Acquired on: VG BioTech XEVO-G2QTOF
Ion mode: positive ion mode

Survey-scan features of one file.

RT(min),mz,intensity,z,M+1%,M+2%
12.70,375.213,1.1e2,-,-,-
12.70,184.982,1.1e2,-,-,-
12.73,135.083,2.1e2,-,-,-
12.73,129.065,1.3e2,-,-,-
12.74,171.149,3.4e2,-,-,-
12.74,207.161,2.6e2,-,-,-
12.74,231.099,2.2e2,-,-,-
12.74,86.080,1.8e2,-,-,-
12.74,275.123,1.7e2,-,-,-
12.75,349.177,3.5e2,-,-,-
12.75,158.114,2.8e2,-,-,-
12.75,170.094,2.3e2,-,-,-
12.76,251.188,1.7e2,-,-,-
12.77,429.003,2.7e2,-,-,-
12.78,135.079,2.6e2,-,-,-
12.78,95.044,1.6e2,-,-,-
12.79,200.025,2.7e2,-,-,-
12.79,180.010,2.1e2,-,-,-
12.79,138.982,1.4e2,-,-,-
12.81,125.985,3.7e2,-,-,-
12.81,100.510,2.2e2,-,-,-
12.81,89.008,2.1e2,-,-,-
12.83,143.979,2.6e2,-,-,-
12.83,102.032,2.5e2,-,-,-
12.83,108.023,1.7e2,-,-,-
12.83,242.979,1.6e2,-,-,-
12.87,102.012,3.6e2,-,-,-
12.87,151.982,1.9e2,-,-,-
12.87,140.952,3.1e2,-,-,-
12.87,154.986,3.0e2,-,-,-
12.88,108.962,2.1e2,-,-,-
12.88,201.955,1.5e2,-,-,-
12.88,193.008,1.1e2,-,-,-
12.89,183.960,1.7e2,-,-,-
12.89,200.977,1.4e2,-,-,-
12.89,171.033,1.2e2,-,-,-
12.89,238.992,1.2e2,-,-,-
12.89,241.881,2.0e2,-,-,-
12.89,202.951,1.9e2,-,-,-
12.89,127.971,1.3e2,-,-,-
12.89,178.950,1.3e2,-,-,-
12.89,169.085,1.1e2,-,-,-
12.90,166.956,1.2e2,-,-,-
12.90,149.932,1.2e2,-,-,-
12.91,253.905,2.0e2,-,-,-
12.91,249.916,1.6e2,-,-,-
12.91,110.521,2.0e2,-,-,-
12.91,224.990,1.8e2,-,-,-
12.91,356.836,1.8e2,-,-,-
12.91,239.891,1.1e2,-,-,-
12.92,353.833,3.3e2,-,-,-
12.92,160.982,2.8e2,-,-,-
12.92,149.929,2.5e2,-,-,-
12.92,286.905,1.9e2,-,-,-
12.92,201.941,1.7e2,-,-,-
12.92,413.737,1.7e2,-,-,-
12.92,356.847,1.4e2,-,-,-
12.92,257.924,3.0e2,-,-,-
12.92,354.837,2.9e2,-,-,-
12.92,341.813,2.7e2,-,-,-
12.92,199.978,2.2e2,-,-,-
12.92,146.981,1.8e2,-,-,-
12.93,249.912,3.7e2,-,-,-
12.93,283.906,1.3e2,-,-,-
12.93,102.014,3.2e2,-,-,-
12.93,166.986,1.5e2,-,-,-
12.94,199.986,2.1e2,-,-,-
12.94,283.913,3.6e2,-,-,-
12.94,141.984,2.4e2,-,-,-
12.94,188.961,2.1e2,-,-,-
12.94,114.015,1.7e2,-,-,-
12.94,313.820,1.4e2,-,-,-
12.94,140.957,1.2e2,-,-,-
12.95,186.981,2.9e2,-,-,-
12.95,155.993,1.6e2,-,-,-
12.95,91.507,1.2e2,-,-,-
12.95,213.888,2.2e2,-,-,-
12.95,115.965,1.5e2,-,-,-
12.95,200.971,1.4e2,-,-,-
12.96,174.956,1.5e2,-,-,-
12.96,213.892,1.4e2,-,-,-
12.96,274.860,1.3e2,-,-,-
12.96,153.962,1.1e2,-,-,-
12.97,109.021,2.2e2,-,-,-
12.97,188.956,1.7e2,-,-,-
12.97,190.955,1.7e2,-,-,-
12.98,98.512,2.6e2,-,-,-
12.98,167.997,2.5e2,-,-,-
12.98,130.491,1.5e2,-,-,-
13.01,180.991,3.5e2,-,-,-
13.01,158.990,2.2e2,-,-,-
13.01,113.021,1.3e2,-,-,-
13.01,201.000,1.3e2,-,-,-
13.01,108.960,1.2e2,-,-,-
13.02,172.959,3.1e2,-,-,-
13.02,282.908,2.4e2,-,-,-
13.02,140.995,2.3e2,-,-,-
13.02,181.977,2.1e2,-,-,-
13.02,147.933,1.5e2,-,-,-
13.03,183.965,2.6e2,-,-,-
13.03,143.957,2.3e2,-,-,-
13.04,169.964,3.0e2,-,-,-
13.04,149.987,2.7e2,-,-,-
13.04,137.986,1.9e2,-,-,-
13.04,155.971,1.5e2,-,-,-
13.05,90.008,1.2e2,-,-,-
13.07,219.925,1.6e2,-,-,-
13.07,145.952,1.4e2,-,-,-
13.07,111.967,1.3e2,-,-,-
13.07,287.893,1.2e2,-,-,-
13.08,180.987,2.1e2,-,-,-
13.08,172.952,1.9e2,-,-,-
13.08,140.947,1.9e2,-,-,-
13.08,124.957,1.7e2,-,-,-
13.08,147.972,1.1e2,-,-,-
13.09,186.977,2.4e2,-,-,-
13.09,147.968,2.3e2,-,-,-
13.09,193.930,1.8e2,-,-,-
13.09,125.961,1.4e2,-,-,-
13.09,169.997,1.4e2,-,-,-
13.10,183.991,2.5e2,-,-,-
13.10,139.985,1.8e2,-,-,-
13.11,258.884,2.8e2,-,-,-
13.11,282.915,1.6e2,-,-,-
13.11,165.980,1.4e2,-,-,-
13.14,178.993,1.1e2,-,-,-
13.14,145.956,1.1e2,-,-,-
13.15,141.979,1.4e2,-,-,-
13.15,131.928,1.3e2,-,-,-
13.15,149.933,1.2e2,-,-,-
13.16,195.991,2.6e2,-,-,-
13.16,180.989,2.5e2,-,-,-
13.16,97.971,2.3e2,-,-,-
13.16,125.963,1.6e2,-,-,-
13.17,186.985,2.5e2,-,-,-
13.17,126.976,1.3e2,-,-,-
13.19,128.970,2.0e2,-,-,-
13.19,184.960,1.8e2,-,-,-
13.20,112.014,2.8e2,-,-,-
13.20,172.956,2.1e2,-,-,-
13.20,102.010,2.2e2,-,-,-
13.20,111.984,1.9e2,-,-,-
13.20,172.993,1.9e2,-,-,-
13.20,126.954,1.2e2,-,-,-
13.20,236.947,1.1e2,-,-,-
13.21,200.975,1.2e2,-,-,-
13.22,183.984,2.9e2,-,-,-
13.22,143.955,2.7e2,-,-,-
13.22,202.947,2.4e2,-,-,-
13.23,140.950,1.4e2,-,-,-
13.23,276.893,1.1e2,-,-,-
13.24,182.963,3.1e2,-,-,-
13.25,258.881,2.4e2,-,-,-
13.25,128.967,1.4e2,-,-,-
13.25,110.518,1.2e2,-,-,-
13.28,137.963,1.7e2,-,-,-
13.28,171.146,1.3e2,-,-,-
13.28,110.524,1.3e2,-,-,-
13.29,202.954,2.8e2,-,-,-
13.31,107.951,1.6e2,-,-,-
13.31,102.014,1.4e2,-,-,-
13.31,178.989,1.4e2,-,-,-
13.31,303.877,1.3e2,-,-,-
13.32,169.972,3.5e2,-,-,-
13.32,96.960,3.1e2,-,-,-
13.32,154.963,1.7e2,-,-,-
13.32,142.990,1.2e2,-,-,-
13.32,187.964,1.2e2,-,-,-
13.32,115.960,1.2e2,-,-,-
13.33,187.959,1.1e2,-,-,-
13.34,131.968,2.3e2,-,-,-
13.34,114.967,1.6e2,-,-,-
13.34,154.994,2.3e2,-,-,-
13.34,202.951,2.1e2,-,-,-
13.34,275.892,1.4e2,-,-,-
13.35,169.965,1.1e2,-,-,-
13.36,276.898,2.2e2,-,-,-
13.36,98.510,2.0e2,-,-,-
13.37,163.937,3.4e2,-,-,-
13.37,89.941,1.4e2,-,-,-
13.37,210.921,1.2e2,-,-,-
13.38,140.994,1.4e2,-,-,-
13.38,102.011,1.2e2,-,-,-
13.41,193.923,1.5e2,-,-,-
13.41,241.880,1.5e2,-,-,-
13.43,275.883,2.1e2,-,-,-
13.43,147.930,1.6e2,-,-,-
13.44,303.884,1.4e2,-,-,-
13.45,202.957,1.4e2,-,-,-
13.46,186.980,2.4e2,-,-,-
13.46,182.956,1.8e2,-,-,-
13.46,187.960,1.6e2,-,-,-
13.46,131.930,1.4e2,-,-,-
13.47,145.928,3.4e2,-,-,-
13.47,128.971,1.7e2,-,-,-
13.47,171.987,1.3e2,-,-,-
13.48,145.954,1.8e2,-,-,-
13.48,146.935,1.5e2,-,-,-
13.48,154.964,1.9e2,-,-,-
13.49,156.965,2.4e2,-,-,-
13.49,169.977,2.1e2,-,-,-
13.50,117.934,3.3e2,-,-,-
13.50,235.869,1.7e2,-,-,-
13.50,161.966,1.5e2,-,-,-
13.50,171.153,1.2e2,-,-,-
13.50,112.954,1.7e2,-,-,-
13.50,180.992,1.3e2,-,-,-
13.51,208.946,1.2e2,-,-,-
13.51,89.508,1.2e2,-,-,-
13.52,187.964,1.5e2,-,-,-
13.53,145.955,2.6e2,-,-,-
13.53,130.007,2.5e2,-,-,-
13.53,89.938,1.7e2,-,-,-
13.53,276.901,1.5e2,-,-,-
13.53,172.974,1.3e2,-,-,-
13.56,107.950,2.3e2,-,-,-
13.56,263.858,1.2e2,-,-,-
13.57,140.995,2.5e2,-,-,-
13.57,186.983,1.5e2,-,-,-
13.57,202.946,1.4e2,-,-,-
13.57,193.929,1.3e2,-,-,-
13.58,161.970,2.6e2,-,-,-
13.58,139.985,1.7e2,-,-,-
13.59,154.973,1.4e2,-,-,-
13.59,145.925,2.5e2,-,-,-
13.60,171.990,2.4e2,-,-,-
13.60,172.978,1.3e2,-,-,-
13.60,111.970,1.2e2,-,-,-
13.61,258.885,3.4e2,-,-,-
13.61,182.962,3.1e2,-,-,-
13.61,156.966,2.4e2,-,-,-
13.61,193.927,1.5e2,-,-,-
13.61,128.970,1.3e2,-,-,-
13.62,202.951,1.4e2,-,-,-
13.63,136.955,2.9e2,-,-,-
13.63,131.929,1.7e2,-,-,-
13.63,156.971,1.2e2,-,-,-
13.63,183.988,1.2e2,-,-,-
13.63,275.886,1.1e2,-,-,-
13.64,241.884,2.0e2,-,-,-
13.64,264.866,1.1e2,-,-,-
13.65,187.963,2.1e2,-,-,-
13.65,107.952,2.3e2,-,-,-
13.65,258.881,1.5e2,-,-,-
13.66,147.932,1.4e2,-,-,-
13.67,154.987,1.9e2,-,-,-
13.68,116.945,1.3e2,-,-,-
13.68,275.891,1.2e2,-,-,-
13.70,238.923,1.4e2,-,-,-
13.71,186.984,1.3e2,-,-,-
13.71,164.948,2.6e2,-,-,-
13.71,246.859,1.7e2,-,-,-
13.73,241.882,1.8e2,-,-,-
13.73,106.992,1.4e2,-,-,-
13.73,131.971,1.4e2,-,-,-
13.73,241.887,2.0e2,-,-,-
13.73,114.968,1.8e2,-,-,-
13.73,183.982,1.4e2,-,-,-
13.75,131.929,1.3e2,-,-,-
13.76,172.973,1.2e2,-,-,-
13.77,235.870,1.2e2,-,-,-
13.77,145.930,3.3e2,-,-,-
13.77,156.966,2.2e2,-,-,-
13.77,184.991,1.2e2,-,-,-
13.78,107.949,2.8e2,-,-,-
13.78,154.989,2.1e2,-,-,-
13.78,193.925,1.7e2,-,-,-
13.78,137.964,1.2e2,-,-,-
13.78,201.953,1.2e2,-,-,-
13.79,259.889,1.5e2,-,-,-
13.80,130.008,2.4e2,-,-,-
13.81,145.923,1.7e2,-,-,-
13.81,140.999,1.2e2,-,-,-
13.81,182.960,2.1e2,-,-,-
13.81,149.933,1.1e2,-,-,-
13.82,241.883,1.7e2,-,-,-
13.82,169.978,1.4e2,-,-,-
13.82,161.973,1.3e2,-,-,-
13.82,184.963,1.2e2,-,-,-
13.85,102.011,1.6e2,-,-,-
13.85,223.066,1.4e2,-,-,-
13.85,89.941,1.4e2,-,-,-
13.86,114.966,1.5e2,-,-,-
13.87,158.003,2.4e2,-,-,-
13.87,107.948,2.4e2,-,-,-
13.87,140.995,2.0e2,-,-,-
13.87,149.928,1.2e2,-,-,-
13.87,164.946,3.4e2,-,-,-
13.87,187.967,1.5e2,-,-,-
13.87,258.889,1.3e2,-,-,-
13.88,182.956,1.9e2,-,-,-
13.88,160.963,1.4e2,-,-,-
13.88,223.061,1.3e2,-,-,-
13.89,97.968,3.5e2,-,-,-
13.89,184.982,2.3e2,-,-,-
13.91,147.931,1.5e2,-,-,-
13.92,182.964,1.4e2,-,-,-
13.92,145.936,1.4e2,-,-,-
13.93,131.930,1.6e2,-,-,-
13.94,163.943,3.4e2,-,-,-
13.94,106.991,1.2e2,-,-,-
13.94,164.949,2.5e2,-,-,-
13.94,145.957,1.8e2,-,-,-
13.95,164.944,1.5e2,-,-,-
13.95,114.968,1.5e2,-,-,-
13.95,146.938,3.5e2,-,-,-
13.95,263.864,1.8e2,-,-,-
13.96,169.973,1.2e2,-,-,-
13.96,97.966,2.5e2,-,-,-
13.97,140.993,1.6e2,-,-,-
14.00,100.930,2.5e2,-,-,-
14.00,154.991,1.5e2,-,-,-
14.00,303.884,1.3e2,-,-,-
14.01,96.962,1.3e2,-,-,-
14.01,263.868,1.2e2,-,-,-
14.02,171.990,1.3e2,-,-,-
14.03,147.932,1.1e2,-,-,-
14.03,145.951,2.0e2,-,-,-
14.03,258.885,1.6e2,-,-,-
14.05,169.978,1.1e2,-,-,-
14.06,136.954,3.0e2,-,-,-
14.06,241.881,1.3e2,-,-,-
14.06,107.951,3.3e2,-,-,-
14.06,143.956,3.2e2,-,-,-
14.06,131.971,1.3e2,-,-,-
14.08,184.986,3.6e2,-,-,-
14.08,158.002,2.2e2,-,-,-
14.08,116.942,1.2e2,-,-,-
14.09,130.008,1.7e2,-,-,-
14.09,145.929,3.3e2,-,-,-
14.10,130.012,1.4e2,-,-,-
14.10,171.992,1.3e2,-,-,-
14.10,131.928,1.2e2,-,-,-
14.10,100.934,1.2e2,-,-,-
14.11,172.975,1.4e2,-,-,-
14.11,241.884,1.2e2,-,-,-
14.12,182.960,2.2e2,-,-,-
14.12,164.946,2.2e2,-,-,-
14.12,130.004,1.6e2,-,-,-
14.15,145.927,2.5e2,-,-,-
14.15,142.963,2.2e2,-,-,-
14.15,133.950,1.2e2,-,-,-
14.16,140.997,1.5e2,-,-,-
14.16,184.962,1.3e2,-,-,-
14.16,281.054,1.3e2,-,-,-
14.17,161.967,1.9e2,-,-,-
14.17,156.960,1.2e2,-,-,-
14.17,100.933,1.2e2,-,-,-
14.17,112.955,1.1e2,-,-,-
14.17,102.012,1.6e2,-,-,-
14.17,236.940,1.2e2,-,-,-
14.18,145.952,1.6e2,-,-,-
14.19,136.949,2.7e2,-,-,-
14.20,100.934,1.2e2,-,-,-
14.21,161.968,1.5e2,-,-,-
14.21,187.960,1.2e2,-,-,-
14.21,171.989,1.3e2,-,-,-
14.22,106.992,1.5e2,-,-,-
14.23,186.984,1.3e2,-,-,-
14.23,156.965,3.0e2,-,-,-
14.23,96.961,2.2e2,-,-,-
14.23,136.946,1.5e2,-,-,-
14.24,89.940,1.4e2,-,-,-
14.25,171.993,2.3e2,-,-,-
14.25,97.971,1.4e2,-,-,-
14.25,130.009,1.2e2,-,-,-
14.25,147.931,1.1e2,-,-,-
14.25,107.950,3.5e2,-,-,-
14.26,97.968,2.8e2,-,-,-
14.27,169.976,1.5e2,-,-,-
14.27,136.951,2.1e2,-,-,-
14.27,262.855,1.4e2,-,-,-
14.30,102.011,1.2e2,-,-,-
14.31,163.935,2.2e2,-,-,-
14.31,154.967,2.0e2,-,-,-
14.31,156.964,2.0e2,-,-,-
14.31,143.963,1.3e2,-,-,-
14.33,114.971,1.5e2,-,-,-
14.33,171.149,1.2e2,-,-,-
14.35,258.889,1.7e2,-,-,-
14.35,89.940,1.2e2,-,-,-
14.36,149.929,1.1e2,-,-,-
14.37,130.008,2.4e2,-,-,-
14.37,158.002,2.6e2,-,-,-
14.37,182.962,1.8e2,-,-,-
14.37,161.966,1.6e2,-,-,-
14.37,145.954,1.3e2,-,-,-
14.39,161.971,1.4e2,-,-,-
14.39,187.958,1.2e2,-,-,-
14.40,156.967,2.1e2,-,-,-
14.40,96.960,1.9e2,-,-,-
14.40,142.965,1.6e2,-,-,-
14.40,142.955,2.3e2,-,-,-
14.40,106.990,1.6e2,-,-,-
14.40,136.958,1.5e2,-,-,-
14.41,147.930,1.4e2,-,-,-
14.41,199.986,1.1e2,-,-,-
14.41,182.965,1.7e2,-,-,-
14.42,171.994,1.7e2,-,-,-
14.42,154.967,1.6e2,-,-,-
